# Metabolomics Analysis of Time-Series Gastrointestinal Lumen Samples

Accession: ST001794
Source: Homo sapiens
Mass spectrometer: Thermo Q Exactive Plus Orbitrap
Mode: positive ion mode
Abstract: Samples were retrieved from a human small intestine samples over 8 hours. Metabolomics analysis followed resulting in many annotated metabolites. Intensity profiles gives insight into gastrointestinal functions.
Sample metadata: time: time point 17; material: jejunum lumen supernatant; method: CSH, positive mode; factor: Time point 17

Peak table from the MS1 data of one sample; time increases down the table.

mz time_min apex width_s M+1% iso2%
196.119 6.14 1.2e5 5 - -
214.065 6.14 1.2e5 2 - -
196.182 6.15 1.7e5 2 - -
410.858 6.15 1.1e5 7 - -
520.475 6.17 1.8e5 4 46 -
940.673 6.17 1.1e5 3 - -
759.641 6.17 7.6e5 5 43 12
781.622 6.17 1.6e5 2 29 -
918.691 6.17 1.2e5 4 - -
215.106 6.17 1.1e5 6 - -
785.657 6.18 2.0e5 4 46 -
214.117 6.18 1.4e5 5 - -
214.110 6.19 3.0e5 7 - -
196.180 6.19 1.7e5 12 - -
398.899 6.20 1.4e5 11 - -
130.162 6.20 1.4e5 13 - -
422.884 6.20 1.2e5 3 - -
173.079 6.20 1.1e5 4 - -
346.882 6.20 1.1e5 12 - -
214.144 6.21 4.0e5 3 - -
142.997 6.21 3.0e5 96 - -
784.586 6.21 2.1e5 6 51 -
218.921 6.21 1.8e5 15 - -
210.059 6.21 1.5e5 7 - -
178.123 6.22 1.1e5 5 - -
278.894 6.23 1.5e5 11 - -
540.891 6.24 2.4e5 16 - -
196.181 6.24 1.8e5 7 - -
214.113 6.24 2.2e5 27 - -
214.064 6.25 1.6e5 2 - -
214.068 6.27 2.2e5 10 - -
213.229 6.27 1.7e5 6 - -
142.004 6.28 3.6e5 7 - -
563.467 6.28 1.9e5 5 27 -
214.061 6.28 1.1e5 5 - -
568.569 6.29 4.5e5 6 38 -
878.590 6.29 4.5e5 5 45 -
252.047 6.29 1.3e5 5 - -
868.561 6.29 1.1e5 2 - -
138.128 6.30 1.3e5 27 - -
534.875 6.30 1.3e5 5 - -
530.863 6.30 1.2e5 4 - -
214.150 6.31 6.3e5 6 - -
550.631 6.31 6.0e5 5 43 -
804.550 6.31 1.6e5 3 - -
639.499 6.32 1.4e5 4 39 -
196.180 6.34 1.6e5 3 - -
422.328 6.34 1.4e5 11 - -
197.168 6.34 1.2e5 17 - -
215.106 6.35 1.3e5 3 - -
589.483 6.36 1.7e5 5 57 -
341.318 6.36 1.9e5 23 - -
350.256 6.36 1.6e5 15 - -
968.484 6.36 1.5e5 5 - -
334.237 6.36 1.3e5 4 - -
196.220 6.36 1.2e5 5 - -
832.509 6.37 4.2e5 6 34 -
814.636 6.37 4.1e5 6 57 -
449.339 6.37 3.2e5 14 33 -
343.333 6.37 2.5e5 41 - -
900.496 6.37 2.3e5 6 61 -
836.617 6.37 1.2e5 4 - -
259.148 6.38 5.2e5 209 - -
236.168 6.38 2.0e5 10 - -
579.537 6.38 1.4e5 4 29 -
822.480 6.38 1.3e5 5 - -
359.328 6.38 1.2e5 6 - -
942.689 6.38 1.2e5 3 - -
416.375 6.38 1.1e5 5 - -
151.097 6.39 2.3e5 47 - -
196.160 6.39 1.8e5 21 - -
140.998 6.39 1.2e5 6 - -
339.347 6.39 1.1e5 6 - -
196.181 6.40 1.7e5 10 - -
783.638 6.40 1.7e5 3 63 -
665.514 6.40 1.4e5 3 - -
761.656 6.41 4.1e5 5 49 -
588.535 6.41 3.2e5 5 45 -
566.553 6.42 1.9e5 5 48 -
776.620 6.42 1.5e5 4 - -
198.197 6.43 1.2e5 2 - -
214.055 6.43 1.1e5 3 - -
778.621 6.44 2.2e5 5 41 -
214.035 6.46 6.8e5 17 - -
196.180 6.46 1.6e5 10 - -
140.997 6.46 1.3e5 8 - -
610.543 6.47 1.1e5 3 - -
214.031 6.48 5.8e5 4 - -
214.145 6.48 5.1e5 4 - -
615.498 6.48 3.7e5 4 40 -
383.365 6.48 1.3e5 3 - -
291.244 6.48 1.2e5 3 - -
969.740 6.48 1.2e5 2 74 -
214.064 6.50 1.3e5 7 - -
932.707 6.50 1.3e5 3 - -
214.148 6.52 7.1e5 24 - -
773.656 6.52 6.6e5 5 46 15
795.637 6.52 1.1e5 5 - -
954.688 6.52 1.1e5 5 - -
641.514 6.54 4.2e5 5 56 -
196.181 6.54 1.7e5 8 - -
636.559 6.54 1.7e5 3 - -
214.068 6.55 1.7e5 13 - -
122.097 6.55 1.2e5 12 - -
142.160 6.56 1.4e5 5 - -
696.652 6.56 1.2e5 4 - -
214.151 6.58 4.6e5 4 - -
180.160 6.58 1.4e5 31 - -
196.121 6.58 1.2e5 16 - -
211.194 6.59 1.9e5 4 - -
764.578 6.60 1.3e5 3 - -
803.547 6.61 3.9e5 25 62 12
336.252 6.61 2.4e5 45 - -
252.047 6.61 2.0e5 17 - -
346.882 6.61 1.5e5 16 - -
142.004 6.62 3.6e5 20 - -
214.106 6.62 5.0e5 58 - -
214.958 6.62 2.0e5 17 - -
237.077 6.62 1.3e5 10 - -
436.329 6.62 1.2e5 5 - -
624.239 6.62 1.2e5 4 - -
214.061 6.63 1.4e5 5 - -
217.099 6.64 1.1e5 3 - -
414.870 6.65 1.1e5 10 - -
214.116 6.65 1.5e5 16 - -
587.551 6.66 4.6e5 4 34 -
610.627 6.66 3.5e5 4 37 -
666.690 6.66 3.2e5 4 49 -
652.674 6.66 3.0e5 4 47 -
569.435 6.66 2.1e5 3 18 -
239.226 6.66 2.1e5 28 - -
196.181 6.66 1.7e5 7 - -
321.261 6.66 1.1e5 3 - -
548.506 6.67 1.5e5 4 - -
196.162 6.67 1.5e5 24 - -
469.331 6.67 1.2e5 5 - -
553.461 6.67 1.2e5 3 40 -
576.537 6.67 1.1e5 2 - -
214.145 6.68 6.0e5 2 - -
142.004 6.70 3.5e5 3 - -
214.062 6.72 1.2e5 3 - -
198.197 6.72 1.3e5 4 - -
217.106 6.73 2.0e5 27 - -
398.899 6.73 1.5e5 23 - -
131.163 6.74 7.5e5 4 - -
214.033 6.74 6.7e5 6 9 -
142.004 6.74 3.7e5 2 - -
173.079 6.74 1.6e5 17 - -
775.672 6.75 3.5e5 5 41 -
679.433 6.75 1.1e5 3 - -
196.181 6.75 1.8e5 8 - -
140.998 6.75 1.2e5 7 - -
724.491 6.76 1.4e5 3 55 -
158.020 6.76 1.2e5 4 - -
198.178 6.77 3.2e5 7 - -
792.636 6.77 2.3e5 5 53 -
258.151 6.77 1.8e5 25 - -
135.102 6.78 5.4e5 10 - -
717.389 6.78 1.2e5 4 - -
214.037 6.78 3.2e5 4 - -
383.365 6.78 1.3e5 4 - -
422.884 6.79 1.4e5 2 - -
946.724 6.81 1.9e5 5 - -
315.211 6.81 1.6e5 10 - -
813.688 6.81 3.0e5 6 39 -
968.704 6.81 2.3e5 5 - -
214.031 6.83 5.9e5 5 - -
214.068 6.83 2.1e5 16 - -
198.197 6.83 1.3e5 2 - -
947.726 6.84 1.4e5 5 - -
969.708 6.84 1.3e5 5 - -
142.004 6.84 3.8e5 11 - -
214.150 6.85 6.3e5 2 - -
214.113 6.86 1.9e5 4 - -
790.635 6.86 1.8e5 5 - -
278.894 6.86 1.7e5 39 - -
135.102 6.87 5.2e5 16 - -
158.020 6.87 1.2e5 5 - -
943.741 6.87 4.0e5 7 - -
809.653 6.87 2.0e5 6 52 -
196.120 6.87 1.2e5 11 - -
575.517 6.88 5.9e5 6 - -
274.275 6.88 3.7e5 235 - -
619.588 6.89 7.4e5 5 24 -
604.569 6.89 7.1e5 5 50 9
589.533 6.89 2.0e5 6 - -
1083.933 6.89 1.9e5 5 95 -
159.027 6.89 1.7e5 12 - -
144.132 6.89 1.5e5 5 - -
232.115 6.89 1.2e5 18 - -
149.060 6.90 2.5e5 4 - -
590.554 6.90 2.4e5 5 27 -
219.176 6.90 1.5e5 3 - -
163.113 6.90 1.3e5 4 - -
288.923 6.90 5.6e5 193 - -
137.124 6.90 4.6e5 5 - -
137.127 6.90 3.1e5 5 - -
137.375 6.90 1.7e5 5 - -
492.441 6.90 1.5e5 4 - -
205.123 6.90 1.4e5 3 - -
800.665 6.90 1.3e5 4 - -
548.269 6.90 1.1e5 4 - -
562.522 6.91 4.0e5 5 41 -
196.181 6.91 1.8e5 8 - -
823.649 6.91 1.4e5 3 - -
137.378 6.91 1.2e5 4 - -
192.139 6.92 2.3e5 14 - -
478.846 6.92 1.6e5 4 - -
556.863 6.92 1.3e5 3 - -
546.833 6.93 1.1e5 5 - -
125.108 6.94 4.9e5 61 - -
571.439 6.94 4.2e5 6 27 -
220.935 6.94 2.6e5 221 - -
822.646 6.94 2.5e5 5 - -
944.744 6.94 2.4e5 4 - -
178.135 6.94 1.2e5 3 - -
214.034 6.94 7.5e5 12 - -
213.229 6.94 1.7e5 7 - -
356.911 6.96 3.0e5 182 - -
586.543 6.96 1.4e5 4 - -
591.498 6.97 6.2e5 4 43 -
436.329 6.97 1.9e5 23 - -
198.196 6.97 1.3e5 2 - -
214.146 6.98 6.7e5 7 - -
130.162 6.98 1.5e5 8 - -
607.473 6.98 1.3e5 3 - -
142.004 6.99 4.1e5 14 - -
214.110 6.99 3.9e5 29 - -
138.128 6.99 1.5e5 8 - -
321.261 6.99 1.1e5 3 - -
617.590 7.00 5.8e5 4 - -
638.519 7.00 4.3e5 5 - -
645.621 7.00 2.1e5 4 46 -
214.113 7.00 1.9e5 6 - -
214.120 7.00 1.3e5 4 - -
196.181 7.01 1.6e5 7 - -
198.197 7.01 1.3e5 7 - -
1012.823 7.02 1.5e5 5 59 -
676.867 7.02 1.3e5 5 - -
617.514 7.03 5.4e5 5 40 -
639.523 7.03 1.9e5 4 - -
612.558 7.03 2.0e5 4 25 -
196.159 7.03 1.5e5 3 - -
214.068 7.04 2.1e5 9 - -
180.103 7.04 1.5e5 3 - -
596.600 7.05 2.5e5 5 42 -
214.061 7.05 1.1e5 4 - -
218.152 7.07 1.4e5 8 - -
196.162 7.08 1.4e5 7 - -
638.575 7.09 2.8e5 4 39 -
659.504 7.09 1.9e5 5 - -
642.582 7.09 1.8e5 5 57 -
196.180 7.09 1.6e5 8 - -
806.652 7.09 7.2e5 5 51 -
643.530 7.09 7.1e5 4 38 5
565.589 7.09 6.8e5 4 39 7
789.687 7.09 3.3e5 5 61 -
570.544 7.09 2.7e5 5 - -
214.152 7.09 2.4e5 4 - -
784.669 7.09 2.3e5 4 46 -
660.510 7.09 1.8e5 2 - -
593.620 7.09 1.7e5 4 - -
620.600 7.09 1.4e5 3 - -
422.328 7.09 1.1e5 3 - -
196.160 7.10 1.6e5 9 - -
592.526 7.10 1.6e5 4 21 -
564.582 7.10 1.4e5 2 - -
283.265 7.11 2.5e5 5 - -
398.899 7.11 1.3e5 3 - -
214.954 7.11 1.1e5 6 - -
616.567 7.12 6.7e5 5 36 -
576.574 7.12 1.6e5 4 22 -
571.547 7.12 1.4e5 3 - -
159.027 7.12 1.4e5 14 - -
291.244 7.12 1.1e5 4 - -
594.584 7.12 4.2e5 5 50 -
167.155 7.12 1.5e5 17 - -
213.233 7.12 1.1e5 4 - -
961.741 7.14 1.1e5 5 - -
195.187 7.14 1.1e5 9 - -
198.178 7.15 3.0e5 8 - -
220.052 7.15 1.3e5 4 - -
982.721 7.16 2.3e5 5 45 -
960.738 7.16 1.8e5 4 - -
922.772 7.16 1.2e5 4 - -
214.148 7.17 7.4e5 27 13 -
214.113 7.17 2.0e5 14 - -
823.669 7.18 1.5e5 4 36 -
215.106 7.18 1.1e5 10 - -
170.028 7.18 1.1e5 4 - -
801.688 7.19 6.8e5 5 50 18
463.450 7.19 5.8e5 4 27 -
927.729 7.19 2.9e5 5 59 17
633.509 7.19 1.4e5 2 - -
642.582 7.20 1.7e5 4 30 -
159.027 7.21 1.3e5 5 - -
620.600 7.22 1.1e5 4 - -
214.036 7.23 6.0e5 8 - -
214.120 7.24 1.4e5 7 - -
158.020 7.24 1.2e5 10 - -
140.998 7.24 1.2e5 6 - -
836.662 7.25 3.2e5 5 59 -
213.229 7.25 2.1e5 4 - -
214.957 7.25 2.0e5 6 - -
814.680 7.25 1.2e5 5 - -
524.845 7.25 1.1e5 6 - -
626.351 7.25 1.1e5 11 - -
214.032 7.26 7.4e5 14 - -
698.258 7.28 2.3e5 4 49 43
602.862 7.28 1.5e5 8 - -
196.162 7.28 1.2e5 7 - -
424.898 7.29 2.3e5 113 - -
196.180 7.30 1.6e5 10 - -
237.077 7.30 1.3e5 16 - -
868.688 7.31 1.3e5 4 88 -
354.896 7.31 1.3e5 3 - -
159.027 7.31 1.2e5 5 - -
671.525 7.33 4.5e5 5 47 -
694.721 7.33 2.1e5 5 - -
638.659 7.33 1.9e5 5 46 -
596.600 7.33 1.6e5 5 - -
808.666 7.33 1.3e5 4 - -
666.570 7.34 2.9e5 5 - -
214.064 7.34 1.3e5 5 - -
593.600 7.34 4.8e5 5 - -
128.954 7.34 1.3e5 4 - -
694.601 7.35 2.3e5 5 57 -
618.582 7.35 1.9e5 5 27 -
369.353 7.35 1.2e5 5 - -
695.724 7.35 1.1e5 3 - -
122.097 7.36 1.1e5 4 - -
529.464 7.37 3.0e5 5 - -
680.705 7.37 2.1e5 5 49 -
530.467 7.37 1.8e5 4 - -
667.573 7.37 1.5e5 4 - -
214.061 7.37 1.4e5 4 - -
615.582 7.37 2.8e5 5 48 -
594.604 7.37 2.3e5 5 - -
687.498 7.37 1.1e5 2 - -
214.068 7.38 1.5e5 6 - -
239.150 7.39 1.1e5 12 - -
214.106 7.40 4.0e5 10 - -
198.178 7.40 2.8e5 15 - -
798.685 7.40 1.6e5 4 - -
456.858 7.40 1.2e5 9 - -
490.871 7.40 1.2e5 8 - -
350.255 7.41 1.6e5 8 - -
196.162 7.41 1.2e5 5 - -
820.668 7.43 5.2e5 5 59 -
140.998 7.43 1.1e5 5 - -
196.181 7.43 1.7e5 8 - -
667.529 7.43 1.5e5 5 55 -
630.582 7.44 6.5e5 5 41 14
178.124 7.44 1.5e5 3 - -
187.127 7.44 1.2e5 2 - -
125.987 7.44 1.1e5 3 - -
608.600 7.46 4.3e5 4 45 -
214.058 7.46 1.2e5 4 - -
590.589 7.46 1.5e5 4 23 -
209.202 7.46 1.2e5 9 - -
215.106 7.46 1.1e5 9 - -
996.737 7.46 1.1e5 5 - -
214.064 7.47 1.7e5 4 - -
195.187 7.47 1.2e5 5 - -
214.061 7.47 1.2e5 3 - -
214.150 7.48 7.3e5 8 - -
214.033 7.49 7.3e5 12 - -
815.703 7.53 4.1e5 6 65 -
410.858 7.53 1.2e5 11 - -
196.162 7.54 1.2e5 4 - -
158.035 7.54 1.2e5 15 - -
135.102 7.55 6.0e5 62 - -
436.329 7.56 1.8e5 63 - -
214.145 7.56 6.7e5 8 - -
196.160 7.56 1.7e5 20 - -
341.318 7.58 1.7e5 46 - -
469.331 7.58 1.5e5 2 - -
832.244 7.59 6.3e5 5 - -
850.678 7.59 5.4e5 4 64 10
835.242 7.59 2.5e5 4 - -
828.695 7.59 1.7e5 3 - -
685.541 7.59 1.6e5 3 - -
214.149 7.59 7.0e5 4 - -
198.177 7.59 3.1e5 21 - -
214.029 7.59 3.0e5 4 - -
833.245 7.61 5.9e5 5 77 -
859.254 7.61 1.3e5 4 59 -
836.241 7.61 1.2e5 3 - -
692.837 7.61 1.1e5 5 - -
576.537 7.62 1.3e5 4 - -
196.181 7.62 1.6e5 4 - -
214.061 7.62 1.3e5 8 - -
215.106 7.62 1.1e5 4 - -
635.504 7.63 2.1e5 5 - -
614.574 7.63 1.4e5 4 36 -
256.047 7.63 1.1e5 4 - -
383.365 7.64 1.4e5 10 - -
214.106 7.66 4.1e5 4 - -
385.380 7.66 1.2e5 2 - -
339.346 7.66 1.2e5 4 - -
